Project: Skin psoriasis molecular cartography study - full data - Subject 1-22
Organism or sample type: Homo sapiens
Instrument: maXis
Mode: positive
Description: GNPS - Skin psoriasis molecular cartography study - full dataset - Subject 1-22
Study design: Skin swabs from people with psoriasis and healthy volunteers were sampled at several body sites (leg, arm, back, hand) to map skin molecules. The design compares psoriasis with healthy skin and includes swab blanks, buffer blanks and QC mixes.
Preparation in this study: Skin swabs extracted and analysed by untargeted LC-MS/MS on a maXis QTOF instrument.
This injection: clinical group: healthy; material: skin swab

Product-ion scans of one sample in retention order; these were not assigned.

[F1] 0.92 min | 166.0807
mzs <- c(87.0440, 101.9853, 103.0553, 120.0800, 120.9047, 121.0825, 124.0893, 125.9866, 131.0458, 138.9926, 143.9975, 149.0625)
intensities <- c(34, 27, 57, 1000, 13, 156, 41, 60, 38, 12, 27, 29)

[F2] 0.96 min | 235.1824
mzs <- c(86.0966, 87.1009, 99.9860, 125.0300, 192.9533, 210.9523, 213.9229, 228.9777, 230.9900, 235.1806)
intensities <- c(152, 36, 35, 17, 26, 40, 35, 26, 43, 1000)

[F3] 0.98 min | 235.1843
mzs <- c(86.0973, 90.9226, 176.9731, 193.9275, 217.1038, 231.0908)
intensities <- c(1000, 89, 250, 286, 201, 228)

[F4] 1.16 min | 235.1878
mzs <- c(86.0955, 87.0983, 192.9419, 207.1590, 216.9673, 219.0994)
intensities <- c(1000, 115, 106, 80, 115, 63)

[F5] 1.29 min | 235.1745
mzs <- c(86.0954, 214.9728, 217.1113)
intensities <- c(1000, 180, 290)

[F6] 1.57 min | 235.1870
mzs <- c(86.0959, 93.0690, 125.0335, 195.9030, 206.0152, 213.0502, 217.1048)
intensities <- c(1000, 223, 216, 164, 195, 111, 195)

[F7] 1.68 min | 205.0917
mzs <- c(159.0895, 177.0011, 181.9542, 188.0695)
intensities <- c(165, 59, 76, 1000)

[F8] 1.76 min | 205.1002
mzs <- c(76.0336, 118.0690, 146.0638, 159.0980, 174.0162, 176.0106, 176.9765, 186.1208, 188.0716, 189.0756, 205.1019)
intensities <- c(33, 29, 72, 59, 30, 21, 20, 29, 1000, 120, 205)

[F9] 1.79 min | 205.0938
mzs <- c(90.0435, 118.0654, 132.0804, 144.0791, 146.0624, 148.0706, 182.9695, 188.0699, 189.0734, 198.9762)
intensities <- c(35, 31, 62, 31, 77, 29, 18, 1000, 137, 40)

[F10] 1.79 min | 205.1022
mzs <- c(130.0681, 132.0746, 144.0386, 146.0601, 157.0200, 173.9988, 176.0098, 187.0908, 188.0705, 189.0734)
intensities <- c(20, 42, 60, 53, 42, 55, 37, 20, 1000, 131)

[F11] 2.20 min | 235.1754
mzs <- c(86.0967, 149.0578, 150.0343, 178.9952, 181.0428, 212.9902, 217.1806, 230.9030)
intensities <- c(1000, 114, 228, 253, 139, 192, 182, 206)

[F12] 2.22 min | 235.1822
mzs <- c(86.0988, 152.9441, 195.0153, 212.9930, 217.1004, 231.1025, 235.1828)
intensities <- c(115, 8, 26, 23, 29, 39, 1000)

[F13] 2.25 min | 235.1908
mzs <- c(86.0957, 99.9870, 125.0320, 137.0763, 165.0882, 184.9721, 199.1239)
intensities <- c(1000, 101, 196, 172, 155, 210, 128)

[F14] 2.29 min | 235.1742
mzs <- c(86.0955, 109.1024, 121.1035, 143.0824, 212.9608, 217.1051)
intensities <- c(1000, 144, 129, 79, 98, 98)

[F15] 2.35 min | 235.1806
mzs <- c(86.0962, 235.1809)
intensities <- c(107, 1000)

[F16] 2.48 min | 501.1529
mzs <- c(206.0554, 229.0668, 265.0680, 309.1274, 317.0831, 349.1399, 371.2019, 385.0098, 483.0764, 501.1600)
intensities <- c(77, 102, 62, 120, 113, 74, 93, 51, 83, 1000)

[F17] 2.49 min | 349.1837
mzs <- c(123.0434, 151.0966, 186.0807, 267.0140, 270.1413, 307.1324, 312.1513, 312.2007, 329.1685, 349.1883)
intensities <- c(90, 89, 152, 61, 39, 108, 134, 21, 66, 1000)

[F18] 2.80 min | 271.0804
mzs <- c(121.0249, 167.1158, 176.1034, 225.0329, 225.0644, 253.1811, 271.0782)
intensities <- c(208, 124, 155, 165, 199, 158, 1000)

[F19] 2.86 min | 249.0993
mzs <- c(111.0058, 139.0073, 148.0755, 156.1881, 157.0528, 158.0569, 164.1090, 175.0344, 185.0439, 191.1036, 203.0593, 203.0903, 203.2235, 203.7659, 213.1054)
intensities <- c(130, 195, 105, 105, 666, 195, 136, 164, 1000, 133, 119, 241, 59, 54, 102)

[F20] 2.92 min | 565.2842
mzs <- c(133.0871, 161.0180, 205.0331, 214.9753, 223.0351, 250.1018, 279.1495, 283.1494, 294.2164, 301.0429, 309.9424, 311.0483, 341.0962, 344.8844, 384.1432, 424.9861, 452.9097, 455.9651, 465.0122, 526.2349, 544.2415, 545.2865, 545.3254, 546.3174, 547.2961, 563.1389, 563.1984, 565.2790)
intensities <- c(59, 52, 38, 39, 52, 42, 48, 80, 23, 54, 40, 38, 24, 46, 46, 64, 57, 52, 58, 40, 24, 41, 48, 41, 33, 43, 41, 1000)

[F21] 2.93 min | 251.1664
mzs <- c(130.0889, 137.0485, 157.0469, 163.0973, 164.1096, 176.0665, 187.9891, 204.0977, 235.1394)
intensities <- c(1000, 667, 681, 875, 806, 556, 611, 736, 611)

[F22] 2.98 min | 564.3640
mzs <- c(132.9854, 133.0819, 151.0403, 177.1170, 187.0368, 199.0583, 250.8183, 282.0668, 286.9608, 308.9631, 371.2195, 420.8104, 433.1039, 442.1410, 501.0951, 503.3052, 532.8400, 547.3408, 548.3272, 564.3635)
intensities <- c(131, 541, 67, 128, 61, 189, 117, 139, 97, 178, 128, 153, 97, 125, 84, 128, 81, 451, 184, 1000)

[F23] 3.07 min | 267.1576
mzs <- c(109.0656, 144.0559, 158.0693, 159.0771, 204.0786, 231.1005, 248.0669, 249.1099, 249.1392, 250.1153, 265.0848, 267.1559)
intensities <- c(48, 39, 30, 26, 23, 35, 34, 334, 67, 22, 34, 1000)

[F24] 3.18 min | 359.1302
mzs <- c(101.0599, 107.0726, 196.1241, 228.1891, 248.1172, 268.3250, 286.0872, 313.1195, 314.1058, 331.1763, 339.9148, 357.0774, 359.1343)
intensities <- c(49, 36, 43, 35, 29, 13, 15, 49, 33, 30, 61, 20, 1000)

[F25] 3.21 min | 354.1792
mzs <- c(97.0993, 117.0895, 135.1031, 136.1054, 157.0503, 193.1226, 197.2272, 229.0771, 230.1362, 231.1054, 244.1204, 245.1043, 253.1515, 263.1070, 286.8167, 291.1421, 292.1495, 319.1778, 337.1457, 338.7094)
intensities <- c(89, 319, 1000, 198, 280, 89, 103, 147, 130, 209, 74, 150, 180, 218, 103, 584, 115, 97, 811, 53)

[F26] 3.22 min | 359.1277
mzs <- c(87.0488, 89.0580, 119.0469, 133.0876, 151.0924, 157.0914, 165.0551, 177.1145, 179.0223, 209.0677, 212.0797, 227.0866, 233.9149, 243.0563, 243.1162, 257.1038, 259.0864, 261.0346, 261.1413, 267.0726, 270.1237, 271.0793, 287.1276, 299.1185, 300.1163, 305.1459, 309.1938, 313.0919, 313.1244, 314.0825, 314.1198, 315.1263, 349.1697, 355.9169, 357.1351, 359.1326)
intensities <- c(38, 36, 25, 35, 28, 30, 28, 51, 33, 27, 28, 26, 36, 36, 18, 19, 27, 26, 18, 27, 8, 128, 14, 13, 19, 30, 21, 28, 82, 11, 34, 21, 14, 23, 21, 1000)

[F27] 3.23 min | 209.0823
mzs <- c(117.0557, 117.9346, 131.0446, 150.0704, 166.1167, 177.0526, 191.1073, 192.1138, 209.0837)
intensities <- c(122, 109, 107, 113, 113, 340, 73, 105, 1000)

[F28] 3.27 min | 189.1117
mzs <- c(171.1040, 189.1104)
intensities <- c(132, 1000)

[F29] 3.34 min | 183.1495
mzs <- c(92.9662, 121.0702, 124.0403, 131.9764, 156.1365, 159.9696, 161.0201, 183.1508)
intensities <- c(129, 191, 148, 132, 898, 417, 215, 1000)

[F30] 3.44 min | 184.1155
mzs <- c(81.0744, 83.0826, 156.1324, 159.9654, 161.0958, 162.1024, 165.0934, 177.9774, 179.1115, 184.1159)
intensities <- c(122, 120, 110, 133, 389, 189, 90, 69, 137, 1000)

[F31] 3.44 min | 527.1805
mzs <- c(111.0379, 120.0850, 179.8238, 181.0480, 181.1559, 181.8008, 182.0532, 185.0777, 203.0151, 226.1202, 235.1127, 251.0956, 283.0762, 301.0835, 325.0864, 326.0929, 327.1106, 343.0929, 379.0179, 436.2249, 450.1309, 484.0087, 524.2261, 525.2913)
intensities <- c(36, 101, 26, 1000, 47, 47, 118, 193, 71, 116, 133, 133, 103, 41, 64, 39, 52, 103, 105, 82, 71, 82, 144, 69)

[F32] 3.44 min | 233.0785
mzs <- c(86.0971, 115.0762, 233.0779)
intensities <- c(61, 52, 1000)

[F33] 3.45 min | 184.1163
mzs <- c(91.0530, 95.0192, 97.0501, 97.9673, 143.0881, 156.1344, 157.1400, 161.1013, 162.0897, 163.1200, 174.9791, 176.0332, 179.1128, 184.1141)
intensities <- c(174, 72, 58, 222, 362, 246, 147, 713, 164, 369, 181, 201, 290, 1000)

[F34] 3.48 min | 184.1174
mzs <- c(74.9750, 93.0386, 97.0438, 119.0941, 120.0511, 127.0937, 141.9549, 156.1312, 161.0997, 162.0110, 162.1029, 179.1089, 180.1130, 184.1158)
intensities <- c(185, 153, 112, 149, 133, 142, 94, 48, 485, 121, 85, 183, 208, 1000)

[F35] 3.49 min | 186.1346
mzs <- c(121.0695, 145.1015, 163.1174, 181.1258, 181.9456)
intensities <- c(164, 208, 1000, 496, 47)

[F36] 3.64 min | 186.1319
mzs <- c(83.0823, 84.9597, 89.0372, 109.0615, 127.0903, 128.9592, 145.1030, 151.0715, 162.0046, 162.1008, 162.9831, 163.1142, 164.1191, 181.1251, 182.1276, 186.1307)
intensities <- c(85, 82, 53, 57, 101, 60, 145, 61, 65, 76, 31, 1000, 126, 336, 43, 553)

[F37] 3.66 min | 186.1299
mzs <- c(97.0627, 102.0926, 121.0694, 128.0951, 139.1135, 145.1049, 145.9354, 162.9836, 163.1163, 164.1172, 181.1291, 186.1284)
intensities <- c(124, 106, 83, 94, 81, 150, 85, 138, 1000, 263, 751, 945)

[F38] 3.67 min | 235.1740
mzs <- c(86.0967, 184.9272, 203.0718, 229.9934)
intensities <- c(1000, 135, 159, 125)

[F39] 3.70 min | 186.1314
mzs <- c(95.0129, 115.0565, 125.0344, 143.9954, 163.1149, 164.1094, 181.1239)
intensities <- c(123, 137, 149, 144, 1000, 38, 295)

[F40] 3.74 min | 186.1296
mzs <- c(93.0352, 96.9160, 103.0548, 111.0515, 135.0783, 145.1035, 163.1163, 164.1169, 165.1163, 181.1264, 181.9476, 182.1269, 186.1311)
intensities <- c(113, 40, 102, 170, 98, 178, 1000, 321, 98, 138, 100, 115, 964)
